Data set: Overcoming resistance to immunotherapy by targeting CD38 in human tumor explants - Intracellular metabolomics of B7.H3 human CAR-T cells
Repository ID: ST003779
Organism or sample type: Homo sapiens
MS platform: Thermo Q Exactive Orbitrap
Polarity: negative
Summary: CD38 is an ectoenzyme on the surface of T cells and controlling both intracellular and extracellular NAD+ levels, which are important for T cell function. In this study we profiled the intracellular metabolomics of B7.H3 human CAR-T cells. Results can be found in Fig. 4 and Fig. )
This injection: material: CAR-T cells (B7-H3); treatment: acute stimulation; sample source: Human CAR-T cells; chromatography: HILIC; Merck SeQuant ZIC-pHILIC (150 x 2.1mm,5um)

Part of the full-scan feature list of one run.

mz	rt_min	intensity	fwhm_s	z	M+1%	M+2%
172.015	2.64	2.5e5	17	-	-	-
225.040	2.64	2.5e5	33	-	-	-
169.014	2.64	2.1e5	14	-	-	-
239.019	2.66	4.4e5	16	-	-	-
338.099	2.67	2.8e5	64	-	-	-
197.009	2.69	2.2e5	17	-	-	-
204.051	2.71	5.2e5	21	-	-	-
83.014	2.71	3.9e5	11	-	-	-
122.036	2.77	1.3e6	5	-	-	-
157.052	2.77	1.3e6	5	-	-	-
232.924	2.77	1.3e6	5	-	-	-
175.062	2.77	1.2e6	5	-	-	-
130.041	2.77	1.1e6	5	-	-	-
136.051	2.77	1.1e6	5	-	-	-
159.067	2.77	9.3e5	5	-	-	-
147.067	2.77	8.8e5	5	-	-	-
162.067	2.77	8.4e5	5	-	-	-
189.078	2.77	8.1e5	5	-	-	-
150.067	2.77	7.9e5	5	-	-	-
154.998	2.77	7.9e5	13	-	-	-
177.078	2.77	7.9e5	5	-	-	-
202.073	2.77	7.1e5	5	-	-	-
186.078	2.77	6.8e5	5	-	-	-
119.025	2.77	6.7e5	5	-	-	-
187.062	2.77	6.5e5	5	-	-	-
216.089	2.77	6.2e5	5	-	-	-
172.063	2.77	6.1e5	5	-	-	-
198.078	2.77	6.0e5	5	-	-	-
214.073	2.77	5.9e5	5	-	-	-
200.094	2.77	5.5e5	5	-	-	-
144.056	2.77	5.5e5	5	-	-	-
201.078	2.77	5.5e5	5	-	-	-
161.047	2.77	5.4e5	5	-	-	-
149.046	2.77	5.3e5	5	-	-	-
146.072	2.77	5.0e5	7	-	-	-
173.046	2.77	4.7e5	5	-	-	-
228.089	2.77	4.7e5	5	-	-	-
173.083	2.77	4.5e5	5	-	-	-
166.062	2.77	4.2e5	5	-	-	-
164.046	2.77	4.2e5	5	-	-	-
138.067	2.77	4.0e5	5	-	-	-
184.062	2.77	3.8e5	5	-	-	-
191.057	2.77	3.8e5	5	-	-	-
185.082	2.77	3.7e5	5	-	-	-
210.078	2.77	3.7e5	6	-	-	-
255.099	2.77	3.5e5	5	-	-	-
213.089	2.77	3.4e5	5	-	-	-
191.093	2.77	3.3e5	7	-	-	-
150.030	2.77	3.2e5	5	-	-	-
217.073	2.77	3.0e5	6	-	-	-
203.057	2.77	2.6e5	5	-	-	-
169.061	2.77	2.6e5	20	-	-	-
239.104	2.77	2.2e5	6	-	-	-
192.066	2.79	6.7e5	29	1	11	13
292.093	2.79	3.5e5	21	-	-	-
323.088	2.79	2.6e5	25	-	-	-
301.056	2.79	2.1e5	16	-	-	-
259.072	2.81	1.7e5	28	-	-	-
84.009	2.83	8.0e5	25	-	-	-
217.035	2.83	3.3e5	16	-	-	-
295.093	2.83	3.2e5	22	-	-	-
172.063	2.89	1.4e6	5	-	-	-
187.062	2.89	1.3e6	5	-	-	-
119.025	2.89	1.3e6	5	-	-	-
160.051	2.89	1.3e6	5	-	-	-
161.047	2.89	1.3e6	5	-	-	-
163.051	2.89	1.2e6	22	1	7	-
179.057	2.89	1.2e6	7	-	-	-
198.078	2.89	1.2e6	5	-	-	-
149.047	2.89	1.1e6	5	-	-	-
153.067	2.89	1.1e6	29	-	-	-
216.089	2.89	1.1e6	5	-	-	-
124.051	2.89	1.0e6	5	-	-	-
214.073	2.89	1.0e6	5	-	-	-
135.067	2.89	1.0e6	7	-	-	-
144.056	2.89	1.0e6	5	-	-	-
201.078	2.89	1.0e6	5	-	-	-
146.072	2.89	9.9e5	5	-	-	-
200.094	2.89	9.8e5	5	-	-	-
166.062	2.89	9.8e5	5	-	-	-
173.047	2.89	9.2e5	5	-	-	-
184.062	2.89	9.2e5	5	-	-	-
173.083	2.89	9.1e5	5	-	-	-
178.062	2.89	9.1e5	5	-	-	-
125.035	2.89	9.0e5	5	-	-	-
105.046	2.89	8.8e5	5	-	-	-
193.061	2.89	8.8e5	18	-	-	-
133.040	2.89	8.6e5	5	-	-	-
228.089	2.89	8.6e5	5	-	-	-
164.046	2.89	8.5e5	5	-	-	-
146.036	2.89	8.4e5	6	-	-	-
108.020	2.89	8.4e5	5	-	-	-
225.089	2.89	8.0e5	5	-	-	-
138.067	2.89	7.9e5	5	-	-	-
205.073	2.89	7.9e5	7	-	-	-
190.073	2.89	7.8e5	7	-	-	-
185.083	2.89	7.5e5	5	-	-	-
174.067	2.89	7.4e5	5	-	-	-
210.078	2.89	7.2e5	6	-	-	-
152.046	2.89	7.2e5	5	-	-	-
370.869	2.89	6.9e5	6	-	-	-
191.057	2.89	6.8e5	6	-	-	-
223.072	2.89	6.4e5	15	-	-	-
158.047	2.89	6.4e5	5	-	-	-
150.031	2.89	6.4e5	6	-	-	-
183.067	2.89	6.3e5	7	-	-	-
193.073	2.89	6.3e5	7	-	-	-
204.089	2.89	6.3e5	7	-	-	-
292.891	2.89	6.2e5	8	-	-	-
191.094	2.89	6.2e5	5	-	-	-
203.093	2.89	6.1e5	7	-	-	-
190.062	2.89	6.1e5	5	-	-	-
213.089	2.89	6.0e5	5	-	-	-
176.046	2.89	5.9e5	5	-	-	-
105.019	2.89	5.9e5	12	-	-	-
200.057	2.89	5.8e5	5	-	-	-
255.099	2.89	5.8e5	5	-	-	-
111.020	2.89	5.6e5	5	-	-	-
174.078	2.89	5.6e5	7	-	-	-
241.084	2.89	5.5e5	6	-	-	-
155.046	2.89	5.4e5	10	-	-	-
199.062	2.89	5.3e5	5	-	-	-
212.094	2.89	5.3e5	7	-	-	-
123.020	2.89	5.3e5	5	-	-	-
217.073	2.89	5.3e5	5	-	-	-
164.083	2.89	5.2e5	5	-	-	-
161.083	2.89	5.2e5	7	-	-	-
116.025	2.89	5.2e5	6	-	-	-
196.062	2.89	5.2e5	5	-	-	-
160.063	2.89	5.2e5	5	-	-	-
176.083	2.89	5.1e5	5	-	-	-
110.036	2.89	5.0e5	5	-	-	-
243.099	2.89	5.0e5	7	-	-	-
203.057	2.89	4.9e5	5	-	-	-
108.056	2.89	4.8e5	5	-	-	-
218.068	2.89	4.8e5	5	-	-	-
180.078	2.89	4.7e5	5	-	-	-
120.020	2.89	4.7e5	5	-	-	-
226.073	2.89	4.7e5	5	-	-	-
199.073	2.89	4.7e5	5	-	-	-
151.062	2.89	4.6e5	5	-	-	-
229.084	2.89	4.6e5	7	-	-	-
219.088	2.89	4.6e5	7	-	-	-
158.036	2.89	4.6e5	5	-	-	-
232.084	2.89	4.5e5	5	-	-	-
244.083	2.89	4.5e5	9	-	-	-
165.078	2.89	4.4e5	7	-	-	-
140.046	2.89	4.4e5	5	-	-	-
159.031	2.89	4.3e5	5	-	-	-
239.104	2.89	4.3e5	6	-	-	-
242.104	2.89	4.1e5	5	-	-	-
169.052	2.89	4.1e5	6	-	-	-
162.078	2.89	4.1e5	7	-	-	-
135.020	2.89	4.1e5	5	-	-	-
237.089	2.89	4.1e5	5	-	-	-
172.051	2.89	4.1e5	5	-	-	-
185.046	2.89	4.1e5	5	-	-	-
192.078	2.89	4.0e5	5	-	-	-
215.093	2.89	3.9e5	8	-	-	-
192.089	2.89	3.9e5	7	-	-	-
127.051	2.89	3.9e5	7	-	-	-
138.031	2.89	3.8e5	13	-	-	-
194.940	2.89	3.8e5	5	-	-	-
162.031	2.89	3.7e5	5	-	-	-
143.036	2.89	3.7e5	6	-	-	-
154.062	2.89	3.7e5	12	-	-	-
177.041	2.89	3.6e5	6	-	-	-
282.110	2.89	3.5e5	5	-	-	-
117.021	2.89	3.5e5	5	-	-	-
155.036	2.89	3.4e5	5	-	-	-
240.088	2.89	3.4e5	9	-	-	-
253.083	2.89	3.3e5	5	-	-	-
188.093	2.89	3.2e5	5	-	-	-
141.067	2.89	3.2e5	7	-	-	-
267.099	2.89	3.1e5	5	-	-	-
153.030	2.89	3.0e5	5	-	-	-
294.109	2.89	3.0e5	6	-	-	-
224.094	2.89	2.9e5	5	-	-	-
189.041	2.89	2.9e5	5	-	-	-
266.115	2.89	2.8e5	10	-	-	-
135.031	2.89	2.8e5	14	-	-	-
188.046	2.89	2.8e5	12	-	-	-
231.088	2.89	2.8e5	7	-	-	-
188.083	2.89	2.6e5	5	-	-	-
170.046	2.89	2.5e5	16	-	-	-
206.057	2.89	2.4e5	3	-	-	-
242.067	2.89	2.4e5	12	-	-	-
215.057	2.89	2.4e5	7	-	-	-
229.072	2.89	2.3e5	13	-	-	-
239.067	2.89	2.3e5	14	-	-	-
250.083	2.89	2.2e5	5	-	-	-
249.088	2.89	2.1e5	6	-	-	-
269.078	2.89	2.1e5	26	-	-	-
144.020	2.89	2.1e5	20	-	-	-
82.030	2.89	1.9e5	35	-	-	-
164.035	2.89	1.9e5	33	-	-	-
280.094	2.89	1.8e5	13	-	-	-
197.046	2.89	1.8e5	12	-	-	-
192.054	2.89	1.7e5	16	-	-	-
310.105	2.89	1.7e5	5	-	-	-
